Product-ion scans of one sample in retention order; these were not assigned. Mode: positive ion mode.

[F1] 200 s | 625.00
96.0553 17
114.0656 48
120.0808 50
149.0240 31
160.0727 23
177.0981 37
191.1662 19
207.0658 30
215.1138 100
280.1902 27
349.1827 70
363.1625 19
387.2232 23
439.1827 49

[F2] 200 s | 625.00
96.0554 15
114.0658 49
120.0803 39
149.0239 29
160.0720 22
177.0982 32
207.0665 28
215.1142 100
280.1900 16
349.1834 92
350.1860 16
363.1618 15
387.2227 22
439.1833 49

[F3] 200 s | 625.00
96.0553 12
112.1129 11
114.0661 36
120.0804 25
149.0240 23
160.0727 18
177.0979 29
207.0667 20
215.1144 74
349.1834 100
350.1870 17
363.1624 13
387.2233 25
439.1824 43

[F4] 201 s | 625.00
96.0550 7
114.0658 18
120.0804 14
149.0236 15
160.0729 12
177.0981 20
207.0666 12
215.1140 41
349.1836 100
350.1861 15
363.1637 9
365.1581 7
387.2237 22
439.1826 20

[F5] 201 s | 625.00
114.0654 12
120.0801 11
149.0238 10
156.0795 5
160.0728 9
177.0985 15
207.0660 10
215.1142 27
349.1833 100
350.1867 16
363.1622 7
365.1569 7
387.2235 18
439.1829 13

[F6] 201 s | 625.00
114.0651 10
115.0549 6
120.0800 9
149.0236 11
160.0726 9
177.0989 13
207.0657 9
215.1141 23
349.1833 100
350.1871 15
363.1628 5
365.1582 7
387.2236 13
439.1825 10

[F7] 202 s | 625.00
114.0656 9
115.0549 6
120.0806 8
149.0240 11
160.0734 7
177.0988 11
207.0665 10
215.1139 19
349.1833 100
350.1868 15
363.1624 6
365.1580 7
387.2229 8
439.1827 8

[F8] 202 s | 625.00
114.0647 9
115.0545 5
120.0804 7
136.0741 5
149.0235 10
160.0740 6
177.0982 9
207.0663 9
215.1140 20
349.1836 100
350.1868 15
363.1629 6
365.1581 7
439.1832 9

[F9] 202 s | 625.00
114.0654 12
115.0553 5
120.0805 7
149.0240 10
152.0658 5
160.0734 6
177.0991 8
207.0662 9
215.1142 26
349.1839 100
350.1873 16
363.1627 7
365.1580 7
439.1830 12

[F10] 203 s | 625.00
114.0658 14
115.0544 4
120.0807 7
149.0236 11
152.0650 4
160.0738 6
177.0984 8
207.0668 9
215.1145 29
349.1837 100
350.1872 15
363.1640 6
365.1580 7
439.1829 15

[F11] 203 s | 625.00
114.0658 13
120.0805 8
149.0238 11
177.0988 8
198.0911 6
198.1276 6
199.0978 6
207.0665 10
215.1143 30
349.1837 100
350.1873 15
363.1631 6
365.1570 6
439.1832 16

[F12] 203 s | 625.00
114.0658 11
120.0806 8
149.0238 14
177.0984 7
198.0917 8
198.1271 7
199.0989 8
207.0660 11
215.1143 25
349.1835 100
350.1873 16
363.1628 8
365.1581 7
439.1832 12

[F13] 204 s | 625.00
114.0655 10
120.0805 8
149.0237 15
177.0985 8
198.0909 8
198.1285 6
199.0986 10
207.0664 12
215.1143 22
349.1833 100
350.1868 15
363.1627 12
365.1579 7
439.1834 9

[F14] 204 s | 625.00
114.0654 6
120.0804 5
149.0237 11
177.0980 6
198.0912 6
199.0988 7
207.0660 8
215.1146 15
305.1568 4
349.1835 100
350.1871 16
363.1628 14
365.1577 6
439.1834 6

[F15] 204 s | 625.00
114.0649 5
120.0802 4
149.0236 7
177.0992 5
198.0918 3
199.0984 4
207.0659 5
215.1142 11
349.1836 100
349.3726 4
350.1872 17
363.1628 9
365.1572 7
439.1824 4

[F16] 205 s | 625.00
114.0656 5
120.0802 3
149.0236 6
160.0729 3
177.0991 5
207.0662 5
215.1144 12
349.1837 100
349.3727 4
350.1872 17
351.1883 3
363.1627 5
365.1571 7
439.1831 5

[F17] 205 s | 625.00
96.0557 3
114.0661 8
120.0807 4
149.0236 6
160.0731 4
177.0990 6
207.0662 5
215.1141 17
349.1840 100
349.3729 4
350.1871 17
363.1626 3
365.1577 7
439.1832 8

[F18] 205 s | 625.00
96.0555 4
114.0659 12
120.0803 6
149.0237 10
160.0725 5
177.0989 9
207.0658 8
215.1139 27
349.1836 100
350.1869 16
365.1574 7
371.2285 4
387.2233 4
439.1829 12

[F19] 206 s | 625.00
96.0554 8
114.0657 25
120.0806 12
149.0236 19
160.0724 10
177.0987 18
191.0807 8
207.0664 19
215.1143 54
349.1834 100
350.1867 15
371.2278 10
387.2234 10
439.1835 24

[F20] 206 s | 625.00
96.0553 14
114.0661 46
120.0806 21
149.0238 38
177.0986 24
191.0818 15
207.0665 35
215.1144 100
216.1167 14
265.1098 14
349.1837 65
371.2283 14
387.2234 14
439.1830 46

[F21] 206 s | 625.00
96.0554 13
114.0662 45
120.0804 16
149.0239 35
160.0719 11
177.0980 19
191.0820 16
207.0658 30
215.1142 100
216.1179 12
265.1083 12
349.1832 16
439.1832 50
440.1859 11

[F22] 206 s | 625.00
96.0551 14
114.0658 44
120.0803 17
149.0240 36
177.0986 15
191.0819 25
207.0662 29
215.1143 100
216.1170 12
265.1085 12
274.0941 10
292.1048 13
439.1824 49
440.1865 13

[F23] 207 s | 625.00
96.0553 13
114.0657 46
120.0803 21
149.0238 49
177.0982 17
191.0822 35
207.0662 39
215.1144 100
265.1077 14
274.0931 14
283.1764 13
292.1038 20
414.1758 14
439.1825 51

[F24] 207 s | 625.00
96.0541 14
114.0656 44
120.0806 28
149.0239 72
177.0984 24
191.0821 40
207.0660 59
215.1144 100
265.1086 20
274.0938 18
283.1769 16
292.1043 24
414.1762 16
439.1844 47

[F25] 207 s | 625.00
114.0653 47
115.0545 22
120.0805 38
149.0238 100
177.0983 31
191.0811 35
207.0662 83
215.1142 100
265.1097 29
274.0946 21
283.1767 21
292.1045 30
414.1764 21
439.1833 44

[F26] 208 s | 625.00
91.0553 20
114.0650 42
115.0545 25
120.0807 43
128.0656 21
149.0241 100
177.0983 32
207.0664 82
215.1142 82
265.1091 37
274.0934 20
292.1047 30
414.1763 21
439.1833 34

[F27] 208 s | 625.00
114.0648 48
115.0547 29
120.0805 50
130.0654 27
136.0749 25
149.0236 100
177.0979 39
207.0662 95
215.1139 94
265.1090 48
287.1109 26
292.1044 34
414.1758 26
439.1848 40

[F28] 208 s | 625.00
114.0653 46
115.0548 24
120.0803 41
130.0633 21
149.0238 72
177.0973 32
207.0658 70
215.1141 100
265.1083 43
287.1111 29
292.1025 22
433.2043 24
439.1842 48
557.2442 22

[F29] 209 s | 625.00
114.0659 49
120.0806 30
149.0238 57
152.0644 20
177.0984 28
184.0747 18
207.0665 58
215.1146 100
265.1091 30
287.1118 38
433.2048 22
439.1842 55
557.2458 18
611.1627 20

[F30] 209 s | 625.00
114.0657 45
120.0806 30
149.0236 52
177.0988 26
184.0737 20
207.0659 49
215.1145 100
245.1138 17
265.1090 22
287.1111 38
433.2047 25
439.1830 46
557.2469 22
611.1616 20

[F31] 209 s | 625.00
114.0651 42
120.0800 30
149.0235 49
152.0648 17
177.0981 24
184.0736 16
207.0660 41
215.1142 100
265.1106 16
287.1113 40
394.2305 18
433.2043 25
439.1834 42
557.2449 25

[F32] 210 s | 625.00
96.0555 14
114.0658 45
120.0807 28
149.0235 45
152.0655 17
177.0983 22
207.0662 38
215.1142 100
287.1109 39
389.2379 14
394.2301 18
433.2043 23
439.1826 35
557.2450 34

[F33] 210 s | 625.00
114.0658 43
115.0543 15
120.0807 30
149.0238 53
177.0982 24
207.0661 42
215.1144 100
265.1117 14
287.1112 46
389.2385 16
394.2307 19
433.2049 25
439.1820 30
557.2460 48

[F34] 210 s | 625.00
114.0653 39
120.0807 36
149.0237 58
152.0654 22
177.0983 32
207.0662 54
215.1144 100
287.1111 61
389.2391 19
394.2312 20
407.1890 19
433.2049 34
439.1815 28
557.2461 58

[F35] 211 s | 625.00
114.0655 37
120.0803 43
128.0636 25
149.0239 66
152.0659 28
177.0983 37
207.0662 69
215.1148 100
287.1104 72
389.2378 24
407.1890 25
433.2037 39
439.1829 26
557.2452 62

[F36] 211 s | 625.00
114.0650 35
120.0804 44
149.0239 67
152.0655 30
177.0984 41
207.0661 62
215.1144 100
287.1108 83
319.1724 28
389.2390 26
407.1893 31
433.2048 34
557.2458 86
558.2493 26

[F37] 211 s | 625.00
112.1125 25
114.0642 37
120.0805 40
149.0236 66
152.0648 26
177.0986 41
207.0664 61
215.1145 100
287.1110 84
319.1718 25
389.2393 25
407.1889 32
433.2053 36
557.2457 85

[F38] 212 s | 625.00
114.0646 41
120.0798 38
149.0239 57
152.0639 23
177.0980 34
207.0662 53
215.1145 98
229.0723 26
287.1109 100
319.1725 25
407.1890 33
433.2047 42
439.1824 24
557.2458 54

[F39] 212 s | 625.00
112.1124 19
114.0652 44
120.0806 32
149.0237 47
152.0641 19
177.0984 28
207.0662 43
215.1143 100
287.1111 89
319.1730 26
407.1894 29
433.2043 41
439.1826 32
557.2465 25

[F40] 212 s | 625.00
112.1123 16
114.0656 45
115.0549 16
120.0811 27
149.0237 44
177.0986 24
207.0666 39
215.1145 100
229.0715 20
287.1105 80
319.1728 23
407.1878 29
433.2043 41
439.1831 36

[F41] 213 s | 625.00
112.1127 23
114.0653 46
120.0804 36
149.0236 53
177.0986 28
207.0659 51
215.1149 100
229.0717 26
287.1110 87
319.1733 25
394.2302 23
407.1888 39
433.2046 43
439.1823 37

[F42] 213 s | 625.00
114.0648 40
120.0807 40
149.0237 69
177.0986 34
207.0659 60
215.1148 91
229.0714 33
287.1110 100
314.1749 30
371.2292 37
389.2390 37
394.2297 43
407.1888 48
433.2038 33

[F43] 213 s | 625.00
120.0804 61
134.0605 43
149.0240 100
177.0980 44
207.0663 85
215.1153 80
229.0710 45
287.1115 98
314.1755 45
371.2287 53
389.2394 48
393.2094 57
394.2284 57
407.1890 58

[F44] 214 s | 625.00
120.0808 57
134.0600 38
149.0239 100
152.0667 43
207.0661 79
215.1150 55
229.0704 44
287.1108 76
314.1753 39
371.2287 43
389.2397 43
393.2089 99
394.2257 54
407.1888 57

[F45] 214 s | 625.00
112.1125 17
120.0808 31
134.0607 18
149.0240 61
177.0991 24
207.0661 49
215.1142 28
229.0697 20
287.1116 31
371.2288 24
389.2397 22
393.2097 100
394.2210 33
407.1892 36

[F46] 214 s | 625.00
112.1126 11
120.0804 21
149.0239 39
164.0712 13
177.0993 14
207.0659 32
215.1144 13
229.0705 12
287.1109 16
371.2289 17
389.2387 15
393.2099 100
394.2191 25
407.1887 22

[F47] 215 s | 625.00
120.0807 13
149.0241 24
164.0714 8
177.0984 9
207.0660 20
215.1160 10
229.0701 7
287.1113 9
371.2295 11
389.2397 9
393.2098 100
394.2172 22
407.1887 15
409.1847 9

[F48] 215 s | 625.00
120.0802 8
149.0237 18
177.0989 6
184.0742 5
207.0659 14
215.1166 8
229.0697 5
287.1114 6
371.2286 6
393.2098 100
394.2171 22
407.1888 9
409.1837 8
506.3310 6

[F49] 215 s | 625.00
120.0800 6
149.0237 17
177.0991 5
184.0740 5
207.0656 11
215.1154 5
229.0691 4
287.1115 5
393.2091 100
394.2169 23
395.2194 4
407.1885 6
409.1830 8
506.3302 6

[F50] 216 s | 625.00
120.0803 5
149.0236 14
155.0818 4
177.1000 5
207.0660 10
215.1191 6
229.0717 4
287.1111 4
393.2095 100
394.2166 22
395.2179 4
407.1879 6
409.1828 8
506.3309 7

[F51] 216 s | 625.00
120.0808 4
149.0237 13
155.0819 4
177.1003 4
184.0744 4
207.0659 8
215.1173 5
287.1113 3
393.2098 100
393.4107 4
394.2160 20
407.1887 5
409.1837 8
506.3311 5

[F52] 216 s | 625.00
120.0808 4
149.0239 13
155.0816 3
177.0999 4
184.0735 3
207.0666 8
215.1157 4
229.0719 3
393.2101 100
393.4110 4
394.2150 19
407.1888 5
409.1839 8
506.3316 4

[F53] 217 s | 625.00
114.0605 3
120.0806 4
149.0237 13
177.0998 4
184.0742 4
207.0658 7
215.1143 4
393.2097 100
393.4106 4
394.2145 19
395.2164 3
407.1883 5
409.1840 9
506.3315 4

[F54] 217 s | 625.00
120.0807 4
133.0862 3
149.0238 13
177.1000 4
184.0737 4
207.0664 8
215.1150 4
300.1093 3
393.2097 100
393.4106 4
394.2149 19
407.1893 5
409.1840 9
506.3312 5

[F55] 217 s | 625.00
120.0805 5
149.0240 16
177.0988 3
184.0742 5
207.0663 8
215.1157 5
393.2097 100
393.4106 4
394.2156 19
395.2177 3
407.1886 6
409.1835 8
440.1917 3
506.3313 5

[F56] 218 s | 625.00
120.0804 4
149.0238 15
177.1005 3
184.0741 7
207.0664 8
215.1159 4
393.2100 100
393.4107 4
394.2165 21
395.2169 4
407.1890 7
409.1844 8
440.1916 3
506.3317 3

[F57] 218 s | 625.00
104.1073 3
120.0805 3
133.0863 3
149.0238 11
177.1014 3
184.0739 7
207.0658 6
215.1147 3
393.2101 100
393.4106 4
394.2155 21
395.2171 3
407.1892 8
409.1842 9

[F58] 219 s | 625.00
114.0582 5
120.0806 5
149.0238 24
177.0996 5
207.0660 12
215.1154 4
300.1088 5
318.1191 5
393.2100 100
394.2133 17
407.1902 5
409.1839 8
440.1915 6
572.2355 5

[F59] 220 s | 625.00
114.0574 10
120.0805 11
149.0239 62
177.0988 10
207.0668 32
215.1135 11
300.1091 10
318.1195 12
331.1366 11
393.2098 100
394.2133 19
440.1913 15
447.1501 9
572.2338 11

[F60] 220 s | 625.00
114.0591 15
120.0816 18
121.0303 13
149.0239 100
177.0987 17
207.0668 52
215.1133 18
300.1095 14
318.1187 15
331.1373 24
393.2102 57
440.1915 17
447.1490 17
572.2345 15

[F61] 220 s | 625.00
114.0598 12
120.0806 16
121.0294 13
149.0239 100
177.0985 17
207.0662 46
215.1156 17
260.0941 12
265.1544 14
318.1189 11
331.1371 23
393.2090 17
440.1912 12
447.1485 16

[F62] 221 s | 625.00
91.0550 10
112.1122 10
120.0802 18
121.0291 12
149.0236 100
177.0983 14
207.0664 44
215.1139 17
265.1546 13
289.1623 12
331.1370 20
447.1487 12
477.2306 12
506.3306 13

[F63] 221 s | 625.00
114.0609 10
120.0807 16
121.0293 12
149.0238 100
177.0979 12
207.0669 44
215.1147 14
229.1279 9
265.1546 11
289.1622 14
331.1372 17
447.1488 10
477.2310 13
506.3318 16

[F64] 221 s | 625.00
114.0609 9
120.0808 14
121.0298 14
149.0239 100
177.0983 12
193.0510 11
207.0668 41
215.1139 13
265.1558 10
289.1617 14
331.1377 16
447.1493 9
477.2312 17
506.3315 26

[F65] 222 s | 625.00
120.0804 12
121.0289 13
149.0238 100
177.0982 10
193.0507 10
200.0711 9
207.0665 40
215.1139 13
229.0860 8
265.1548 10
289.1623 12
331.1366 12
477.2306 17
506.3313 29

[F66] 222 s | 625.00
120.0805 11
121.0293 13
149.0238 100
150.0269 8
154.0647 8
177.0982 9
200.0724 10
207.0663 34
215.1149 11
265.1555 11
289.1619 8
331.1376 11
477.2313 19
506.3321 23

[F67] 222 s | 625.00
120.0810 12
121.0291 12
149.0238 100
200.0718 8
207.0661 30
215.1149 9
265.1551 14
318.1199 9
331.1369 9
339.1198 8
440.1913 10
477.2312 17
506.3313 13
572.2357 9

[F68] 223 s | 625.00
120.0807 11
121.0291 14
149.0238 100
174.0781 9
200.0719 9
207.0661 28
215.1139 8
265.1544 14
300.1089 9
318.1194 10
339.1196 12
440.1911 13
477.2311 17
572.2333 10

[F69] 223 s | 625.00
120.0805 12
121.0294 13
149.0238 100
200.0714 10
207.0659 31
265.1552 16
300.1077 10
318.1192 11
331.1374 10
339.1207 12
440.1915 13
447.1480 9
477.2319 22
572.2340 11

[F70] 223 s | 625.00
120.0807 17
121.0295 12
149.0238 100
177.0987 12
200.0714 13
207.0664 44
215.1140 11
265.1550 14
289.1627 12
331.1374 17
440.1932 12
447.1488 12
477.2311 32
572.2363 11

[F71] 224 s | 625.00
91.0551 17
120.0808 21
149.0239 100
156.0784 15
177.0981 16
200.0724 18
207.0665 58
246.1495 18
289.1615 15
331.1374 24
392.1707 15
447.1492 17
477.2310 41
506.3311 17

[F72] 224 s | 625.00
91.0545 22
112.1126 17
120.0803 23
149.0240 100
177.0989 22
200.0720 23
207.0661 76
246.1489 33
331.1374 28
392.1721 23
447.1497 19
477.2309 55
506.3317 27
559.2870 23

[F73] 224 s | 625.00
91.0544 20
120.0801 22
149.0239 100
177.0983 20
182.0822 19
200.0719 27
207.0661 83
246.1485 37
331.1371 27
392.1710 20
447.1506 21
477.2306 65
506.3313 26
559.2864 20

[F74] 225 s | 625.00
91.0544 20
120.0809 22
149.0237 100
156.0781 18
177.0977 20
200.0714 42
207.0659 85
246.1492 31
331.1373 24
447.1497 23
451.2162 19
477.2311 77
478.2346 19
506.3306 18

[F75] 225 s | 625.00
120.0811 19
126.0555 19
149.0240 100
156.0784 22
177.0980 20
200.0721 54
207.0658 86
215.1146 18
246.1491 19
331.1367 22
447.1497 25
451.2152 23
477.2308 90
478.2345 21

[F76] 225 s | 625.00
120.0811 20
149.0238 99
152.0619 17
156.0787 21
177.0990 19
200.0715 54
207.0662 88
319.1734 17
331.1376 23
363.1990 19
447.1507 27
451.2153 26
477.2314 100
478.2359 23

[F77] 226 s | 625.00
115.0553 16
120.0806 22
122.0965 19
149.0238 100
156.0772 15
177.0990 17
200.0712 26
207.0662 88
314.1764 19
331.1368 20
363.1988 20
447.1493 18
451.2158 32
477.2319 51

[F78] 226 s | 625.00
115.0543 16
120.0805 23
122.0969 26
149.0235 100
177.0984 22
184.0743 18
207.0660 100
215.1145 16
314.1744 18
331.1379 25
363.1988 21
447.1492 18
451.2153 35
477.2309 33

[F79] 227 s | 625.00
120.0799 24
122.0964 29
149.0236 93
152.0624 17
177.0982 23
184.0743 19
207.0661 100
331.1373 20
363.1993 29
437.2359 34
439.1590 25
447.1485 19
451.2154 40
477.2304 17

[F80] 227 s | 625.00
112.1124 16
115.0543 18
120.0812 22
122.0967 32
149.0240 100
152.0621 18
177.0989 26
184.0740 16
207.0656 93
363.1990 31
437.2350 73
438.2384 16
439.1584 34
451.2146 44

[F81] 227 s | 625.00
115.0544 11
120.0806 13
122.0969 19
128.0649 10
149.0242 58
177.0983 15
207.0663 56
363.1989 16
437.2362 100
438.2393 20
439.1595 28
447.1495 11
451.2158 32
453.2088 12

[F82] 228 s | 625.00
115.0542 7
120.0807 7
122.0964 10
149.0237 30
152.0621 6
177.0993 11
207.0659 31
287.0563 8
437.2365 100
438.2394 20
439.1582 18
449.1091 8
451.2151 17
453.2093 12

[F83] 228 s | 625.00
115.0542 4
120.0807 5
122.0966 5
133.0864 4
149.0238 20
177.1003 7
207.0659 21
287.0555 6
437.2361 100
438.2395 20
439.1584 13
449.1083 8
451.2162 10
453.2106 11

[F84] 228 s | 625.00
120.0810 4
122.0966 4
133.0861 4
149.0237 14
177.1006 6
207.0660 15
287.0556 4
437.2364 100
438.2396 19
439.1582 9
439.2426 4
449.1089 5
451.2158 7
453.2100 10

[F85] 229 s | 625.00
115.0550 3
120.0811 3
133.0864 4
149.0239 12
177.1017 5
207.0660 12
437.2359 100
437.4477 4
438.2392 19
439.1580 7
439.2419 3
447.1483 4
451.2160 6
453.2100 10

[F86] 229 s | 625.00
120.0807 3
122.0962 3
133.0865 4
149.0238 11
177.0988 3
207.0659 12
437.2359 100
437.4478 4
438.2392 20
439.1584 6
439.2415 4
447.1479 4
451.2146 5
453.2095 10

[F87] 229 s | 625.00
120.0804 3
122.0963 4
133.0869 4
149.0239 10
177.1019 4
207.0659 12
437.2361 100
437.4478 4
438.2394 19
439.1582 7
439.2419 3
447.1483 3
451.2149 5
453.2098 10

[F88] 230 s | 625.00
120.0807 3
122.0965 6
133.0863 4
149.0240 10
177.0999 5
207.0661 12
437.2359 100
437.4476 4
438.2394 20
439.1580 12
439.2420 4
440.1638 3
451.2153 5
453.2095 10

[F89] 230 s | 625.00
122.0967 6
133.0861 4
149.0235 9
177.1010 5
207.0660 10
236.1647 3
437.2356 100
437.4474 4
438.2391 19
439.1578 15
439.2423 4
440.1619 4
451.2150 5
453.2092 10

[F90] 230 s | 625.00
122.0966 4
133.0864 4
149.0237 7
177.0999 4
207.0659 8
215.1138 3
437.2358 100
437.4475 4
438.2393 19
439.1577 12
439.2415 4
440.1618 3
451.2149 5
453.2095 10

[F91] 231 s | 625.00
89.0598 3
133.0861 5
149.0238 7
177.1025 4
207.0656 7
215.1138 3
415.2528 3
437.2360 100
438.2401 20
439.1576 11
439.2421 4
451.2154 7
453.2097 13
454.2118 3

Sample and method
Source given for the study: cover crops
Run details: setting: hydroponic; method: UPLC T3 column, positive mode, Q-TOF DIA; material: root exudate
Title: CoverCrop RootExudates LCMS/MS DIA
